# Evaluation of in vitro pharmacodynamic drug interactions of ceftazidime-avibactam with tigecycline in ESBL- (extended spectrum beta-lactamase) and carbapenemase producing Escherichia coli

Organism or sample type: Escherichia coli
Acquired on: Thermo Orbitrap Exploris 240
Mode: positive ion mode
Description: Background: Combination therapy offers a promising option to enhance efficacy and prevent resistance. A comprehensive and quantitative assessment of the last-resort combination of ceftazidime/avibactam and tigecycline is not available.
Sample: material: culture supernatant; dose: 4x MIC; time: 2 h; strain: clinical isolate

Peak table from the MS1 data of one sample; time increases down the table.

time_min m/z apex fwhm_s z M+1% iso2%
9.59 302.1820 1.7e6 9 1 11 -
9.59 495.2556 9.4e5 11 1 23 -
9.59 342.1656 9.1e5 36 1 19 -
9.59 315.1772 7.7e5 8 - - -
9.59 276.1551 6.6e5 8 - - -
9.60 736.3611 2.5e6 16 1 39 -
9.60 189.1232 2.4e6 38 1 11 -
9.60 180.0865 2.3e6 6 - - -
9.60 362.1919 1.3e6 11 1 21 -
9.60 459.2445 1.1e6 9 1 16 -
9.60 315.0676 8.3e5 6 - - -
9.60 543.2766 8.0e5 11 - - -
9.60 652.2927 7.4e5 6 1 29 -
9.60 721.3138 6.6e5 8 1 31 -
9.60 674.2744 6.5e5 6 1 27 -
9.62 72.0806 5.8e6 4 - - -
9.63 86.0963 6.6e6 5 - - -
9.63 120.0806 1.9e6 66 - - -
9.63 303.1295 7.3e5 11 - - -
9.65 265.0850 1.1e6 8 - - -
9.67 293.1129 6.1e5 15 - - -
9.68 239.1024 2.9e6 7 1 12 -
9.68 355.1973 2.3e6 11 1 21 -
9.68 488.2346 9.7e5 7 1 27 -
9.70 656.3236 8.2e5 11 1 33 -
9.70 84.0806 6.6e5 19 - - -
9.71 72.0806 6.8e6 30 - - -
9.71 416.2136 1.1e6 11 1 17 -
9.73 501.3137 8.1e5 9 1 34 -
9.74 318.1656 3.5e6 17 1 14 -
9.74 244.1654 1.9e6 13 - - -
9.74 259.1419 9.9e5 6 - - -
9.74 575.3022 9.0e5 6 - - -
9.74 576.2867 6.7e5 9 1 26 -
9.76 340.1867 3.2e6 9 1 17 -
9.76 203.1137 1.9e6 6 - - -
9.76 267.1085 1.5e6 6 - - -
9.76 241.1181 1.2e6 7 - - -
9.76 384.1762 1.1e6 6 - - -
9.76 289.1502 1.0e6 10 - - -
9.76 605.3132 6.2e5 6 - - -
9.77 328.1976 2.1e6 7 1 10 -
9.77 206.1021 1.4e6 7 - - -
9.77 192.0865 6.6e5 12 - - -
9.77 267.6552 6.0e5 6 - - -
9.79 287.1710 4.1e6 11 1 15 -
9.79 269.1640 2.8e6 4 - - -
9.79 357.1877 2.4e6 6 1 17 -
9.79 553.8006 1.9e6 22 2 65 -
9.79 331.1722 1.7e6 7 - - -
9.79 427.1818 1.2e6 6 1 21 -
9.79 430.1929 7.8e5 7 - - -
9.79 311.1345 7.3e5 6 - - -
9.79 301.1503 6.3e5 9 - - -
9.80 288.2027 3.5e6 9 1 16 -
9.80 243.1450 9.7e5 17 - - -
9.82 398.2030 6.4e6 10 1 22 -
9.82 536.3183 1.3e6 10 1 30 -
9.82 274.1395 1.1e6 10 - - -
9.82 386.2528 1.0e6 9 - - -
9.84 511.2504 3.7e6 33 1 26 -
9.84 303.1659 1.7e6 9 - - -
9.84 626.3130 1.3e6 13 1 31 -
9.84 129.0657 7.2e5 8 - - -
9.85 246.1446 2.8e6 11 1 12 -
9.85 304.1500 1.3e6 8 1 13 -
9.85 598.3185 1.2e6 8 1 30 -
9.87 465.2009 2.8e6 9 1 15 -
9.87 203.1024 2.1e6 10 - - -
9.87 122.0781 6.1e5 16 - - -
9.88 334.1605 3.9e6 9 1 15 -
9.88 616.2925 1.7e6 7 1 37 -
9.88 275.1235 7.9e5 11 - - -
9.90 265.0851 4.3e6 7 1 12 -
9.90 298.1870 1.9e6 13 - - -
9.90 274.1757 1.1e6 19 1 17 -
9.90 473.1874 1.1e6 7 - - -
9.90 459.2444 8.5e5 7 - - -
9.90 410.1916 7.8e5 7 - - -
9.90 201.1232 7.5e5 11 - - -
9.90 617.3606 7.1e5 10 - - -
9.90 529.2497 6.0e5 8 - - -
9.91 118.0861 6.8e6 11 - - -
9.91 233.1130 4.5e6 11 1 11 -
9.91 376.1711 3.2e6 9 1 18 -
9.91 370.1581 1.2e6 9 1 20 -
9.91 478.1926 6.7e5 7 - - -
9.93 90.0548 6.5e6 7 - - -
9.93 287.1478 1.5e6 8 1 10 -
9.94 120.0653 7.4e6 12 - - -
9.94 86.0963 7.2e6 30 - - -
9.94 104.0704 5.2e6 8 - - -
9.94 150.0581 4.5e6 7 - - -
9.94 133.0316 1.2e6 111 - - -
9.94 122.0834 9.4e5 18 - - -
9.94 286.1596 8.2e5 6 - - -
9.94 533.2321 6.1e5 22 - - -
9.96 390.1867 3.7e6 9 1 19 -
9.96 408.1761 2.3e6 9 1 20 -
9.96 483.2556 2.1e6 10 1 18 -
9.96 468.2083 1.9e6 8 1 29 -
9.96 424.2632 1.5e6 14 1 15 -
9.96 437.2502 1.0e6 9 1 24 -
9.96 488.3073 8.3e5 9 1 33 -
9.96 286.1423 7.1e5 7 - - -
9.96 594.2975 6.8e5 10 - - -
9.96 274.1868 6.0e5 10 - - -
9.98 161.0919 4.3e6 13 - - -
9.98 186.1235 3.4e6 11 2 22 -
9.98 269.1103 2.4e6 8 1 12 -
9.99 271.1674 1.3e6 9 - - -
10.01 423.2597 6.3e6 14 - - -
10.01 291.1423 1.9e6 9 1 20 -
10.01 170.0922 1.8e6 17 1 10 -
10.01 269.1727 6.3e5 8 - - -
10.02 284.1713 1.5e6 10 - - -
10.02 269.1474 6.5e5 21 - - -
10.05 258.1560 7.3e5 7 - - -
10.05 515.2320 6.4e5 7 - - -
10.07 493.2498 4.8e6 6 1 23 6
10.07 148.0603 2.4e6 9 - - -
10.07 248.1257 1.3e6 8 - - -
10.07 537.2186 1.3e6 6 1 30 -
10.07 72.0794 1.2e6 8 - - -
10.07 580.2813 1.0e6 7 1 23 81
10.07 450.1864 6.3e5 7 1 28 -
10.08 334.1605 3.3e6 8 1 17 -
10.08 446.2968 2.4e6 12 1 23 -
10.08 473.2238 9.4e5 10 - - -
10.10 291.0972 7.1e6 7 1 15 -
10.10 150.0581 5.2e6 14 - - -
10.10 269.1130 5.1e6 7 1 12 -
10.10 475.2392 2.9e6 17 1 21 -
10.10 190.1184 2.3e6 7 1 8 -
10.11 304.1499 7.2e5 9 - - -
10.11 313.0792 7.1e5 8 - - -
10.13 191.1024 2.4e6 6 - - -
10.13 60.0442 2.0e6 3 - - -
10.13 133.0605 7.9e5 6 - - -
10.15 175.1075 1.3e6 27 - - -
10.15 357.2339 7.2e5 6 - - -
10.16 179.1283 2.7e6 7 2 16 -
10.16 269.1507 1.7e6 26 - - -
10.16 414.2092 1.3e6 7 - - -
10.16 358.2464 8.9e5 6 - - -
10.16 388.1347 7.8e5 6 - - -
10.16 398.1684 6.6e5 7 - - -
10.16 458.2967 6.2e5 10 1 31 -
10.18 270.1576 3.1e6 6 - - -
10.18 587.2596 2.8e6 7 1 26 -
10.18 751.3717 1.3e6 8 1 40 -
10.19 74.0599 2.3e6 13 - - -
10.19 457.2399 1.4e6 11 1 28 -
10.19 561.7980 1.2e6 7 2 48 -
10.19 410.1554 7.9e5 6 - - -
10.19 437.2502 6.6e5 7 1 30 -
10.19 269.0997 6.0e5 14 - - -
10.21 60.0443 4.1e6 6 - - -
10.21 191.1024 3.6e6 6 1 8 -
10.21 525.3387 2.8e6 25 1 30 -
10.21 88.0391 1.9e6 8 - - -
10.22 270.1809 2.3e6 15 1 19 -
10.22 269.1526 1.8e6 13 - - -
10.22 216.0865 7.5e5 8 - - -
10.22 354.2132 6.4e5 9 - - -
10.24 568.2718 3.9e6 16 1 27 6
10.24 345.2493 2.4e6 12 1 13 -
10.24 450.1867 8.0e5 6 - - -
10.24 513.3137 7.4e5 9 - - -
10.24 112.0867 6.5e5 26 - - -
10.25 346.0543 1.1e6 6 - - -
10.27 390.1867 2.5e6 7 1 17 -
10.28 484.2031 7.3e5 8 1 27 -
10.30 270.1577 3.9e6 10 1 7 5
10.30 272.1350 3.4e6 7 1 12 -
10.30 156.0766 2.8e6 17 - - -
10.30 537.2658 1.0e6 10 1 29 -
10.30 331.1608 8.2e5 11 - - -
10.31 251.1500 3.4e6 42 1 16 -
10.31 555.2288 1.9e6 6 1 20 -
10.31 412.1839 1.2e6 8 1 24 -
10.31 568.2598 7.8e5 6 - - -
10.31 67.2906 6.4e5 16 - - -
10.31 385.1908 6.2e5 13 - - -
10.33 70.0650 6.9e6 56 - - -
10.33 403.2182 7.1e5 12 - - -
10.34 120.0653 5.7e6 6 - - -
10.34 502.2500 3.5e6 7 1 19 -
10.34 516.3132 2.1e6 9 1 23 -
10.34 70.0638 1.6e6 9 - - -
10.34 515.2818 1.6e6 6 1 24 -
10.34 591.2976 1.1e6 7 1 25 -
10.34 61.2786 6.9e5 9 - - -
10.36 489.2184 2.8e6 6 1 21 -
10.36 578.2658 2.6e6 7 1 35 -
10.36 246.1100 1.9e6 9 - - -
10.36 267.0949 1.6e6 9 - - -
10.38 72.0806 4.8e6 22 - - -
10.38 755.3552 1.5e6 9 1 28 -
10.38 536.3069 1.3e6 7 1 28 -
10.38 233.9557 1.1e6 6 - - -
10.38 237.9628 8.7e5 5 - - -
10.38 356.1423 7.3e5 9 - - -
10.41 256.1653 2.6e6 7 1 14 -
10.41 475.2393 1.7e6 6 1 18 -
10.41 318.1655 1.3e6 6 1 14 -
10.41 604.2814 9.5e5 17 - - -
10.41 428.2101 7.7e5 8 - - -
10.41 361.1713 7.5e5 7 - - -
10.42 276.1073 3.9e6 6 1 15 -
10.42 323.1840 1.6e6 8 - - -
10.42 411.2347 7.0e5 11 - - -
10.44 227.6547 1.7e6 14 2 26 -
10.44 131.1177 7.1e5 48 - - -
10.44 409.2552 6.8e5 9 1 28 -
10.44 365.2178 6.7e5 8 1 22 -
10.44 474.2187 6.1e5 8 1 22 -
10.45 191.1024 1.5e6 6 - - -
10.45 517.2861 8.0e5 7 1 31 -
10.47 168.0765 4.9e6 8 1 10 -
10.47 244.1289 4.3e6 7 1 10 -
10.47 586.2821 3.2e6 10 1 26 6
10.47 455.3054 2.6e6 25 - - -
10.47 231.0973 1.2e6 7 - - -
10.47 372.1873 1.2e6 7 1 14 -
10.47 290.1231 1.1e6 9 - - -
10.47 258.1559 1.0e6 7 1 12 -
10.48 100.0755 1.1e6 105 - - -
10.48 428.2863 9.6e5 15 - - -
10.48 460.2330 8.4e5 9 1 25 -
10.48 506.2239 6.9e5 8 1 20 -
10.48 430.1929 6.9e5 10 - - -
10.48 244.1653 6.2e5 9 - - -
10.50 384.1874 3.1e6 25 - - -
10.50 229.1293 2.1e6 7 1 12 -
10.50 467.2606 1.5e6 8 1 24 -
10.51 166.0860 7.7e6 23 - - -
10.51 118.0861 7.4e6 29 - - -
10.51 120.0653 5.9e6 26 - - -
10.51 150.0581 4.7e6 9 - - -
10.53 90.0548 5.8e6 20 - - -
10.53 230.1497 9.5e5 7 - - -
10.54 227.1024 3.3e6 18 1 10 -
10.54 311.1235 3.2e6 7 1 13 -
10.54 293.1128 1.9e6 6 1 14 -
10.54 520.2759 1.1e6 14 1 25 -
10.54 275.1348 9.3e5 7 - - -
10.54 485.2347 6.5e5 17 - - -
10.56 147.0762 4.1e6 8 1 5 -
10.56 237.0901 2.0e6 21 1 10 -
10.56 74.0599 1.8e6 17 - - -
10.56 203.1024 1.3e6 9 - - -
10.56 581.8134 1.1e6 13 2 51 -
10.56 230.1133 9.9e5 7 - - -
10.56 556.2716 9.6e5 10 1 22 -
10.56 414.1978 9.1e5 11 1 21 -
10.56 346.1605 7.3e5 6 - - -
10.58 458.2968 8.7e5 7 1 29 -
10.59 186.1235 3.3e6 5 2 14 -
10.59 562.2709 1.0e6 8 1 24 -
10.59 511.3231 8.0e5 11 1 27 -
10.59 359.2649 7.3e5 15 - - -
10.61 72.0806 4.6e6 5 - - -
10.61 247.1286 1.6e6 4 - - -
10.65 186.1235 6.9e6 4 - - -
10.65 120.0806 2.0e6 20 - - -
10.65 345.2241 1.7e6 11 1 13 -
10.65 288.1907 1.2e6 14 - - -
10.68 147.0762 2.2e6 6 - - -
10.68 288.2163 9.0e5 25 - - -
10.68 495.2668 6.5e5 7 - - -
10.70 72.0806 4.2e6 6 - - -
10.71 150.0582 4.6e6 6 - - -
10.71 323.1841 1.6e6 9 1 9 -
10.71 575.3980 1.1e6 8 1 19 -
10.73 289.1999 5.5e6 17 1 6 -
10.73 189.0868 1.8e6 7 1 13 -
10.73 70.0638 1.4e6 12 - - -
10.73 272.1350 9.8e5 6 - - -
10.73 362.1556 9.7e5 7 - - -
10.73 612.2979 9.3e5 18 1 31 -
10.73 310.1844 7.6e5 13 1 15 -
10.73 72.0512 6.5e5 22 - - -
10.74 176.1028 6.5e6 6 1 7 -
10.74 74.0599 1.6e6 7 - - -
10.76 72.0806 4.4e6 7 - - -
10.77 159.0762 5.2e6 7 1 8 -
10.77 203.1500 2.5e6 12 - - -
10.77 288.2108 1.8e6 19 - - -
10.77 290.2092 1.5e6 15 - - -
10.77 290.1232 8.3e5 10 - - -
10.77 198.0847 7.3e5 7 - - -
10.80 376.1710 8.7e5 11 1 17 -
10.82 603.3337 3.4e6 7 1 30 -
10.82 467.2607 1.1e6 6 - - -
10.82 519.3860 6.4e5 6 - - -
10.84 274.1872 5.0e6 7 1 12 -
10.84 428.2612 1.9e6 7 1 20 -
10.84 389.1186 1.1e6 5 - - -
10.84 372.2368 9.7e5 6 - - -
10.84 175.1187 8.1e5 14 - - -
10.84 744.3506 7.2e5 7 - - -
10.85 86.0963 6.8e6 7 - - -
10.85 84.0442 3.5e6 3 - - -
10.85 330.1768 1.7e6 7 1 22 -
10.85 359.2396 6.7e5 6 - - -
10.85 186.6221 6.6e5 12 - - -
10.87 403.2296 1.2e6 7 - - -
10.88 457.2400 4.4e6 6 1 23 -
10.88 346.1829 1.7e6 6 - - -
10.88 148.0555 1.7e6 8 - - -
10.88 414.1978 9.6e5 9 1 25 -
10.90 72.0806 4.1e6 5 - - -
10.90 290.1344 7.1e5 6 - - -
10.91 267.1006 5.0e6 9 1 12 5
10.91 343.1720 2.7e6 6 1 17 -
10.91 85.0282 8.7e5 9 - - -
10.93 148.0564 3.1e6 6 - - -
10.93 297.1076 1.4e6 6 - - -
10.93 148.0847 1.3e6 6 - - -
10.93 556.3192 1.2e6 11 1 26 -
10.93 148.0529 7.8e5 9 - - -
10.94 218.1245 3.3e6 8 - - -
10.94 149.0572 2.2e6 7 - - -
10.94 153.0769 1.5e6 8 - - -
10.96 345.2239 6.7e6 6 1 15 -
10.96 131.0336 1.5e6 8 - - -
10.96 476.2817 1.4e6 6 1 23 -
10.97 295.1780 1.0e6 5 - - -
10.97 228.4182 7.6e5 14 - - -
10.97 260.1828 6.7e5 8 - - -
10.99 129.1021 1.9e6 5 - - -
10.99 84.0791 1.9e6 5 - - -
10.99 277.1543 6.6e5 5 - - -
10.99 228.4160 6.4e5 18 - - -
11.01 243.1701 5.4e6 6 1 11 -
11.01 261.1938 3.8e6 5 1 7 -
11.01 519.3857 2.1e6 4 - - -
11.01 84.0806 1.2e6 6 - - -
11.01 361.7005 1.2e6 7 2 29 -
11.01 282.1785 1.2e6 5 - - -
11.01 244.1289 1.1e6 6 - - -
11.01 84.0804 8.7e5 12 - - -
11.01 65.0496 8.7e5 6 - - -
11.01 553.3700 7.1e5 4 - - -
11.02 299.0998 1.9e6 18 - - -
11.02 502.2975 9.5e5 9 1 23 -
11.02 416.1772 7.4e5 8 - - -
11.04 177.0868 2.8e6 7 - - -
11.04 246.1811 7.3e5 7 - - -
11.04 159.0762 6.9e5 7 - - -
11.05 528.3133 6.0e6 6 1 24 -
11.05 120.0653 5.3e6 23 - - -
11.05 74.0599 1.6e6 25 - - -
11.05 456.2083 9.9e5 17 1 33 -
11.07 499.2981 4.3e6 6 1 23 -
11.07 343.2336 2.1e6 29 1 20 -
11.07 488.3073 2.0e6 7 1 21 -
11.07 260.1603 1.8e6 8 - - -
11.07 415.1932 1.6e6 6 1 20 -
11.07 203.1388 1.2e6 41 1 10 -
11.07 514.2976 1.1e6 8 1 24 -
11.07 737.3563 1.1e6 7 1 30 -
11.07 584.2665 9.3e5 8 1 22 -
11.07 442.2294 8.1e5 7 - - -
11.07 568.2715 7.6e5 18 - - -
11.07 748.3720 7.3e5 6 1 53 -
11.07 201.0868 7.0e5 6 - - -
11.07 472.2871 7.0e5 6 - - -
11.08 409.2442 5.4e6 7 1 22 3
11.10 458.2968 2.5e6 6 1 22 -
11.10 362.1555 1.4e6 6 1 17 -
11.10 612.3453 9.9e5 8 1 28 13
11.11 331.2336 3.9e6 8 1 17 -
11.11 610.2819 1.4e6 29 - - -
11.11 485.3076 1.1e6 7 1 24 -
11.11 543.2401 9.4e5 11 1 32 -
11.11 189.0868 8.3e5 6 - - -
11.11 388.1713 8.3e5 7 1 16 -
11.11 368.1471 6.7e5 11 - - -
11.13 302.1707 3.5e6 9 1 16 -
11.13 446.7350 3.0e6 10 2 36 -
11.13 618.3235 2.9e6 13 1 33 7
11.13 354.1148 2.5e6 8 1 14 8
11.13 343.1608 1.7e6 19 1 18 -
11.13 499.2505 1.4e6 7 1 21 -
11.13 324.1185 1.1e6 10 1 13 -
11.14 319.1397 5.4e6 11 1 14 -
11.14 412.1711 5.2e6 6 1 22 -
11.14 133.1050 1.2e6 138 - - -
11.16 118.0861 7.1e6 46 - - -
11.16 150.0581 4.8e6 28 - - -
11.16 120.0806 2.0e6 130 - - -
11.16 446.2427 1.5e6 11 1 16 -
11.16 354.1769 9.2e5 8 - - -
11.17 190.1184 3.8e6 6 1 7 -
11.17 288.2065 2.5e6 5 - - -
11.17 201.9837 1.2e6 6 - - -
11.17 173.0919 9.8e5 7 - - -
11.19 90.0548 5.5e6 32 - - -
